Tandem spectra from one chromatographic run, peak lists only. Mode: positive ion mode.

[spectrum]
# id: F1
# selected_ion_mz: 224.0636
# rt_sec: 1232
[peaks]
67.0412: 65
67.0455: 60
69.0736: 135
71.9566: 72
80.0542: 163
82.0667: 186
92.0570: 70
94.0661: 514
107.0723: 50
108.0802: 120
122.0602: 253
130.0603: 55
136.0736: 57
137.9651: 71
140.0724: 86
147.9375: 59
150.1260: 370
160.1111: 61
160.9535: 62
163.9674: 171
165.9885: 78
178.1237: 274
190.0175: 176
191.0126: 50
192.0008: 901
196.1352: 381
207.0370: 79
208.0332: 1000

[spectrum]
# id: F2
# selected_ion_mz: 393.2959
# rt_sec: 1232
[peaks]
70.0705: 151
79.0522: 241
119.0850: 99
123.0312: 201
137.0590: 318
149.0213: 442
150.0267: 886
151.0324: 1000
165.0652: 232
177.0865: 361
193.0799: 126
328.2313: 819

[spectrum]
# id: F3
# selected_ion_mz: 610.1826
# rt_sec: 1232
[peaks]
73.0488: 35
147.0643: 98
221.0844: 216
265.0115: 112
266.9922: 145
267.0100: 66
281.0331: 88
281.0517: 101
353.2249: 30
355.0700: 1000
384.9522: 71
400.9825: 299
415.0407: 66
489.0414: 71
577.1054: 78
610.1899: 378

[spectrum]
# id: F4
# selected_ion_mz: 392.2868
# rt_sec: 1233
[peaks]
62.0607: 55
65.0413: 42
149.0238: 1000
150.0259: 770
392.2832: 52

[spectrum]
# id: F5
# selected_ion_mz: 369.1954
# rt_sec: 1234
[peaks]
56.9687: 29
71.9532: 23
110.9714: 22
119.0205: 30
135.0171: 22
147.0093: 23
147.0462: 27
149.0233: 23
163.0437: 51
165.0574: 27
167.0386: 25
181.0521: 131
193.0542: 31
195.0678: 156
197.0138: 27
199.0598: 41
207.0712: 32
211.0649: 406
221.0801: 57
223.1016: 200
225.0790: 38
238.1447: 20
251.0939: 459
277.1145: 21
315.1586: 130
333.1717: 637
351.1873: 204
369.1978: 1000

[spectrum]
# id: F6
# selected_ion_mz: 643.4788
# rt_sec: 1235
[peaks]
155.1098: 690
165.1259: 119
173.1227: 243
175.1433: 245
277.2079: 1000
277.2260: 462
295.2116: 953
295.2324: 635
465.2293: 798

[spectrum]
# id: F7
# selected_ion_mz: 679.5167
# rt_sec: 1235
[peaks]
135.1204: 73
137.0912: 185
155.1072: 802
156.1080: 197
171.1102: 165
172.1071: 124
173.1113: 494
173.1240: 311
174.1176: 312
195.1283: 176
195.1404: 528
213.1386: 621
214.1486: 484
277.2100: 79
278.2220: 394
295.2389: 433
296.2227: 705
296.2482: 163
313.2411: 893
348.2677: 1000
348.2980: 177
349.1506: 177
349.1822: 500
349.1984: 707
349.2619: 177
349.2782: 736
353.2261: 415
369.2043: 121

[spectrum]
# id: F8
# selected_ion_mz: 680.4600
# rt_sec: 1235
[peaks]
149.1268: 208
155.1055: 407
156.1062: 199
171.1120: 250
173.1172: 112
179.1403: 114
211.0557: 216
213.1534: 155
249.2174: 101
251.1036: 101
262.1457: 172
277.2130: 177
278.2173: 142
295.2166: 347
295.2275: 73
297.2193: 73
333.1744: 272
348.2822: 278
349.2772: 119
350.2185: 796
353.2274: 80
369.1961: 1000

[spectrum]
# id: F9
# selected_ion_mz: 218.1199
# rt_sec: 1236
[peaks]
55.0555: 62
70.0692: 105
84.0817: 242
128.1039: 79
134.0948: 48
138.0888: 49
152.1060: 52
156.1034: 296
182.1149: 132
200.0745: 59
200.1276: 1000

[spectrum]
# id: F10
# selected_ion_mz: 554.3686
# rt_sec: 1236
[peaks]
150.1222: 160
178.1193: 44
196.1350: 1000
224.1288: 659

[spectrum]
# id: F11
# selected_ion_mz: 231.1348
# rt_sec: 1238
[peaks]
55.9376: 132
55.9560: 53
115.0577: 171
117.9353: 77
118.9197: 77
129.0662: 201
142.0784: 169
145.0969: 170
153.0658: 87
158.0737: 445
173.0946: 1000
213.1284: 155

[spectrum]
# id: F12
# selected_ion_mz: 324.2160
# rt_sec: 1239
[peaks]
57.0711: 65
71.0527: 36
149.0208: 1000
201.0466: 733
236.8542: 66
260.2098: 348
279.0931: 504

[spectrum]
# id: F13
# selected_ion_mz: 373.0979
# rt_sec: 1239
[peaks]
73.0488: 356
149.1037: 87
207.0176: 128
223.9331: 133
224.9395: 53
250.9911: 169
252.9588: 212
252.9693: 620
266.9986: 449
268.9977: 1000
270.9753: 219
281.0592: 119
327.1510: 64
357.0688: 838
373.1024: 34

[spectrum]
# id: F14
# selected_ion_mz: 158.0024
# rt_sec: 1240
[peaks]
57.9389: 207
60.9875: 297
69.0395: 90
70.0667: 137
72.9878: 740
84.0769: 50
88.9816: 205
97.9533: 161
106.9957: 169
116.9783: 1000
143.0729: 748
156.0887: 272

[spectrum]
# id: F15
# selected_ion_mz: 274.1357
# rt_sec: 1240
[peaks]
77.0412: 48
128.1074: 42
173.0542: 242
201.0437: 1000
274.1377: 259

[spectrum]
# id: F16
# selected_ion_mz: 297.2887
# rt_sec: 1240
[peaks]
55.0573: 58
73.0497: 57
83.0861: 74
95.0862: 34
121.0970: 38
167.1420: 126
176.9843: 38
188.9790: 40
190.9969: 158
205.0121: 135
207.0328: 153
238.2182: 627
248.9881: 502
265.0234: 402
281.0485: 1000
297.2881: 272

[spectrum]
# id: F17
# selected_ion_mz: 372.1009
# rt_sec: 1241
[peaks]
71.0866: 68
73.0486: 465
74.0479: 172
98.9860: 66
129.0583: 121
147.0617: 65
179.9595: 125
180.0010: 72
192.0000: 92
192.9858: 56
208.0319: 270
222.9310: 80
223.9267: 100
249.9807: 158
250.9656: 264
251.9675: 223
265.0272: 65
266.0203: 120
266.9971: 404
267.9993: 1000
268.0270: 66
269.9666: 132
282.0552: 280
340.0468: 74
354.1993: 50
354.2152: 50
356.0610: 125
356.0802: 151

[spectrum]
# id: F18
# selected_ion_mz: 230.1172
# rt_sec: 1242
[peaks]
56.9676: 148
67.0390: 121
79.0543: 262
83.0492: 179
91.0533: 375
98.0593: 49
103.0516: 150
105.0751: 201
182.0877: 331
182.1010: 66
184.1082: 1000
194.0940: 274

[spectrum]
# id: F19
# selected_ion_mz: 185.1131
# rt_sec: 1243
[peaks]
53.9433: 80
54.9498: 120
55.0576: 40
56.9661: 1000
57.9356: 206
57.9417: 82
58.9445: 83
66.9870: 133
67.0546: 177
70.9445: 46
71.9540: 322
84.9448: 50
95.9757: 159
97.9623: 107
97.9777: 107
98.9591: 431
99.9706: 433
105.0043: 417
110.9759: 343
126.9662: 122
132.9914: 125

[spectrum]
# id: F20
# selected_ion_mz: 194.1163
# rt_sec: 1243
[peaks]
51.0270: 105
56.9672: 195
58.0717: 98
67.0569: 113
77.0400: 395
82.9786: 67
91.0583: 70
95.0530: 54
107.0493: 918
118.0639: 40
123.0156: 41
134.9024: 43
135.0450: 1000

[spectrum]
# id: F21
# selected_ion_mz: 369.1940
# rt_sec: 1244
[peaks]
56.9692: 30
123.9875: 26
132.9983: 53
137.0290: 27
145.0314: 37
163.0356: 37
165.0568: 47
167.0295: 25
179.0780: 31
181.0534: 190
197.0103: 32
211.0635: 771
225.0843: 63
229.0795: 29
240.0625: 24
291.1695: 62
315.1657: 92
333.1738: 504
334.1853: 28
351.1697: 36
351.1908: 93
369.1968: 1000

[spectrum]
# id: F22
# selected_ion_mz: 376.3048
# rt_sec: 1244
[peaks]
91.0544: 1000
106.0715: 540
109.1038: 821
211.0607: 381
297.2284: 452

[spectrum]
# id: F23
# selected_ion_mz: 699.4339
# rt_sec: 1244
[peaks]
211.0623: 142
333.1742: 219
351.1862: 58
353.2270: 57
369.1949: 1000
699.4256: 703

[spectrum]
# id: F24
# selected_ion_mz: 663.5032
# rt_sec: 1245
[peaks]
113.0909: 34
113.1014: 34
173.1174: 85
195.1376: 45
243.2199: 101
261.2168: 235
279.2182: 162
279.2353: 621
297.2457: 1000
315.2413: 172
315.2493: 144
333.2527: 338
333.2683: 368
355.2410: 61

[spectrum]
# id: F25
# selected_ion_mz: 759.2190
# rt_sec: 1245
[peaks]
73.0443: 79
148.0672: 169
207.0266: 731
281.0528: 604
281.0613: 155
282.0453: 481
341.0134: 265
342.0123: 265
342.0293: 171
353.2237: 261
355.2516: 522
355.2650: 174
369.1815: 266
393.1844: 568
427.2573: 721
427.2734: 287
429.1029: 383
504.0921: 415
601.2439: 227
713.3013: 1000
721.3711: 124
721.4071: 385
723.3966: 373
723.4175: 124
723.4573: 373

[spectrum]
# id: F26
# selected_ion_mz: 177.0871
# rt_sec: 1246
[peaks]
55.9368: 75
55.9418: 150
57.9363: 51
65.0367: 162
71.9291: 113
72.9409: 1000
94.8993: 521
131.9332: 77

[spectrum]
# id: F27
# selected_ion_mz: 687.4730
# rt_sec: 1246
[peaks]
339.2149: 78
353.2305: 198
355.2424: 1000
355.2750: 40
356.2527: 149
369.1844: 61
431.0803: 175
687.4633: 111

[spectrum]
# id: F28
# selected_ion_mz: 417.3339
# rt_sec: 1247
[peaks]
70.0688: 45
237.0767: 207
334.2597: 66
335.1811: 673
371.1838: 104
371.2127: 1000
399.3304: 54

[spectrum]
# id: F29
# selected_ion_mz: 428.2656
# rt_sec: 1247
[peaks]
229.0280: 525
351.1632: 325
369.1897: 1000
387.1966: 683

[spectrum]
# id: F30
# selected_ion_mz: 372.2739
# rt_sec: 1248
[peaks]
71.0890: 45
73.0476: 367
74.0515: 191
133.0135: 47
147.0609: 49
153.0700: 50
193.9792: 56
205.1213: 77
206.0145: 116
248.9761: 106
248.9951: 64
249.9877: 149
250.9626: 266
251.9694: 396
265.0210: 132
266.0219: 242
266.9910: 275
267.0080: 44
267.9960: 1000
281.0461: 181
282.0423: 238
282.0620: 136
286.0066: 46
355.1004: 305
355.1206: 51
356.0519: 126
356.0728: 458
356.0976: 51

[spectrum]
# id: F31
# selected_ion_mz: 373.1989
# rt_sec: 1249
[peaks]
73.0492: 240
74.0511: 139
75.0430: 70
98.9812: 48
151.0157: 40
178.9668: 86
224.9422: 109
248.9905: 76
249.9869: 76
250.9581: 140
250.9741: 89
250.9865: 51
251.9587: 192
252.9658: 423
267.0038: 540
268.9969: 1000
283.0464: 244
357.0662: 761
373.2040: 716

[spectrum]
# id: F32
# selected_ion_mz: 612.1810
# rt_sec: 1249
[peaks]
73.0514: 45
221.0892: 390
222.0711: 39
223.0771: 176
266.9987: 515
268.9953: 517
281.0441: 66
282.0525: 264
283.0484: 640
355.0652: 420
356.0450: 99
356.0623: 49
356.0849: 99
357.0575: 741
357.0803: 397
612.1871: 1000

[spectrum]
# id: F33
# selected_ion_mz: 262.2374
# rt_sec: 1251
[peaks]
55.9402: 77
56.0511: 77
88.0765: 325
88.0833: 73
177.8799: 103
214.2136: 1000

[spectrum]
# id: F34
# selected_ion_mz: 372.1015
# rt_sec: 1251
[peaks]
73.0475: 247
74.0485: 103
133.0126: 46
147.0616: 61
192.9824: 42
221.9468: 45
223.9445: 97
226.0051: 30
243.0525: 31
248.9785: 47
249.9880: 229
250.0053: 47
250.9664: 150
251.9664: 388
253.9406: 48
253.9597: 32
266.0147: 33
266.0266: 73
266.9978: 221
267.9964: 1000
282.0455: 260
285.0000: 84
355.0400: 57
355.1109: 217
356.0612: 236
356.0753: 57

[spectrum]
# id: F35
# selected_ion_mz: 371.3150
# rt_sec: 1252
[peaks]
73.0488: 262
101.0605: 53
129.0533: 36
133.0110: 41
147.0631: 41
149.0467: 83
178.9626: 100
192.9820: 38
207.0334: 83
222.9410: 76
248.9885: 194
250.9677: 407
265.0209: 201
266.9985: 1000
281.0492: 215
355.0668: 428

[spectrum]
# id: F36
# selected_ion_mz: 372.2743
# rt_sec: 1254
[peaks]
73.0492: 368
74.0490: 165
129.0526: 127
149.0484: 30
167.1068: 48
179.9687: 83
197.9658: 52
205.0160: 71
206.0094: 71
206.9929: 36
207.0234: 71
208.0369: 54
223.9324: 120
223.9497: 74
249.9867: 215
250.0022: 59
250.9538: 39
250.9656: 226
251.9644: 314
265.0193: 91
266.0251: 101
266.9926: 273
267.0113: 61
268.0042: 1000
282.0518: 260
356.0720: 304

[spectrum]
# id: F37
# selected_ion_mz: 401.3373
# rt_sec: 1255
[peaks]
67.0558: 21
72.0819: 70
73.0671: 13
81.0723: 47
91.0536: 17
105.0680: 16
119.0807: 15
121.0967: 14
147.1178: 13
149.1263: 15
168.1422: 29
175.1512: 19
189.1263: 17
196.1432: 13
214.1367: 14
214.1501: 32
217.1967: 19
231.1772: 43
231.2144: 38
330.2798: 34
337.2164: 17
348.2924: 292
365.3092: 156
366.2961: 315
383.3215: 381
384.3083: 90
384.3275: 19
401.3337: 1000

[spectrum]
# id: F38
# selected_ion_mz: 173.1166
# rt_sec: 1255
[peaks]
55.0321: 50
55.9356: 85
62.9815: 72
70.0539: 76
71.0623: 162
72.9384: 155
76.0238: 59
88.0110: 85
90.9038: 1000
90.9792: 119
103.0324: 92
131.9299: 442
132.0093: 208

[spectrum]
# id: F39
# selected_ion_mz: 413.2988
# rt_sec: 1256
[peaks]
67.0563: 30
181.0646: 33
189.0245: 51
211.0633: 259
211.0729: 45
240.0619: 114
330.2454: 67
331.1706: 45
348.2562: 46
349.1680: 92
359.2729: 70
367.1835: 564
377.2646: 167
377.2900: 72
395.2615: 73
395.2858: 1000

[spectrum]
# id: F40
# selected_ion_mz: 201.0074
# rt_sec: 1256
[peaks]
55.9353: 222
56.9439: 947
70.9552: 50
72.9335: 204
97.9697: 1000
126.0891: 67
144.9563: 216

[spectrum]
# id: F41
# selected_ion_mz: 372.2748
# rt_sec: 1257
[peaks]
73.0476: 294
74.0466: 107
129.0537: 35
129.0619: 35
130.0539: 59
150.0355: 51
157.0899: 52
171.1342: 54
206.0114: 59
223.9396: 101
243.0371: 65
244.0932: 48
249.9863: 90
249.9968: 41
250.9639: 336
251.9683: 287
266.0096: 51
266.0262: 152
266.9990: 363
267.9956: 1000
281.0408: 104
282.0455: 174
285.9967: 175
309.2111: 73
327.0836: 56
336.1961: 57
355.0946: 175
356.0688: 681

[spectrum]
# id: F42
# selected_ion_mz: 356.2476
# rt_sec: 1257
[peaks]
161.0914: 1000

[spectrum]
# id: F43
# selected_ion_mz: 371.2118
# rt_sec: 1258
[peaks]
73.0480: 235
129.0548: 50
147.0634: 71
149.0413: 48
178.9593: 38
191.0016: 64
192.9860: 36
206.9944: 47
207.0297: 41
222.9303: 90
248.9946: 218
250.9671: 406
265.0193: 130
266.9984: 1000
281.0479: 160
281.0672: 39
339.0419: 45
355.0693: 326

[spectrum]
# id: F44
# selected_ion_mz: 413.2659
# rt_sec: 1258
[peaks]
70.0655: 53
181.0608: 143
211.0757: 217
225.0768: 128
237.0701: 131
241.0654: 132
272.0434: 105
331.1589: 39
349.1520: 80
367.1478: 122
367.1792: 1000
377.2432: 124
377.2734: 41
395.2894: 339
395.3056: 42

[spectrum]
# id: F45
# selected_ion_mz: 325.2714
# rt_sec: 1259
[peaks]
77.0346: 156
77.0433: 52
93.0711: 343
149.0203: 650
169.0767: 1000
184.1090: 80
280.0884: 297
307.1858: 311

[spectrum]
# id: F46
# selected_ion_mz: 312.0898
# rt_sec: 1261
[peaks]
55.9327: 71
72.9368: 81
73.0338: 41
79.0549: 212
105.0758: 146
126.9849: 161
168.9993: 124
179.0119: 255
225.0226: 1000
243.0327: 297
271.0611: 510

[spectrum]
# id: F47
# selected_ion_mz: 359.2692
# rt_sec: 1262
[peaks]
67.0569: 38
81.0684: 63
91.0556: 112
93.0714: 90
95.0909: 91
105.0340: 24
119.0534: 102
121.1048: 26
127.0609: 79
129.0733: 80
131.0811: 54
133.0606: 27
147.0856: 256
157.0970: 118
173.0936: 123
199.1082: 66
201.1286: 133
203.1099: 33
206.1097: 34
209.1335: 102
215.1126: 275
253.1552: 373
255.0979: 112
302.9873: 306
342.2277: 325
342.2582: 65
359.2679: 1000

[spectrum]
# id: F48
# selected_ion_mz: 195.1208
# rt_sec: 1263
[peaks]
77.0408: 52
78.0442: 422
89.0574: 225
107.0497: 370
108.0543: 558
136.0522: 487
163.0335: 381
195.1217: 1000

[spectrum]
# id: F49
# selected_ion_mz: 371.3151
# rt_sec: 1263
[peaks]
73.0476: 230
111.0415: 60
129.0563: 48
133.0120: 52
149.0375: 42
191.0026: 45
192.9769: 43
206.9931: 47
222.9349: 35
248.9883: 166
250.9675: 495
265.0194: 102
266.9980: 1000
268.9726: 41
281.0518: 164
285.0142: 47
355.0670: 373

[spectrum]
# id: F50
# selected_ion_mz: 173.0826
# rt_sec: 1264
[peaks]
55.9360: 55
55.9428: 42
56.9437: 42
60.9842: 43
62.9900: 44
67.9393: 76
69.0458: 69
76.0230: 129
90.9042: 1000
131.9288: 330
173.0798: 231

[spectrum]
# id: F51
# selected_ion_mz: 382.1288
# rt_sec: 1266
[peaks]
188.0666: 64
214.0756: 68
215.0689: 51
216.1078: 145
242.0754: 54
244.0979: 1000

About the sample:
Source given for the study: vinegar
Mass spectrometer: Agilent 5977B,  TripleTOF5600
This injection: material: commercial vinegar
Dataset: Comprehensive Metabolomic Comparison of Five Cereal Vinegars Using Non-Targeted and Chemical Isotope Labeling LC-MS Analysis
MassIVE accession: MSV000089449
